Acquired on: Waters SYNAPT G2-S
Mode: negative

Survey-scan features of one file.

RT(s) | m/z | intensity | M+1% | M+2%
664 | 384.196 | 1.2e2 | - | -
665 | 157.051 | 2.4e2 | - | -
665 | 316.947 | 1.5e2 | - | -
665 | 439.958 | 1.2e2 | - | -
665 | 353.164 | 9.8e1 | - | -
665 | 257.050 | 7.9e1 | - | -
666 | 255.234 | 1.3e2 | - | -
666 | 378.012 | 9.4e1 | - | -
667 | 180.972 | 2.3e2 | - | -
667 | 337.204 | 1.2e2 | - | -
668 | 286.988 | 2.1e2 | - | -
668 | 571.287 | 1.8e2 | - | -
669 | 667.516 | 2.2e2 | - | -
669 | 158.047 | 1.7e2 | - | -
669 | 401.001 | 1.6e2 | - | -
669 | 206.966 | 1.6e2 | - | -
669 | 337.038 | 1.5e2 | - | -
669 | 110.036 | 1.2e2 | - | -
669 | 109.041 | 1.2e2 | - | -
670 | 184.947 | 1.0e2 | - | -
672 | 157.011 | 1.8e2 | - | -
672 | 599.324 | 1.8e2 | - | -
672 | 230.976 | 1.4e2 | - | -
673 | 183.950 | 2.4e2 | - | -
673 | 379.158 | 1.9e2 | - | -
673 | 254.958 | 1.5e2 | - | -
673 | 737.590 | 1.2e2 | - | -
674 | 179.950 | 2.0e2 | - | -
674 | 295.054 | 1.7e2 | - | -
674 | 148.050 | 1.5e2 | - | -
674 | 213.976 | 1.4e2 | - | -
674 | 159.066 | 1.1e2 | - | -
675 | 384.190 | 2.1e2 | - | -
675 | 160.018 | 1.8e2 | - | -
675 | 864.603 | 1.6e2 | - | -
675 | 320.035 | 1.6e2 | - | -
675 | 874.612 | 1.5e2 | - | -
675 | 132.057 | 1.2e2 | - | -
675 | 181.022 | 1.2e2 | - | -
676 | 152.940 | 2.2e2 | - | -
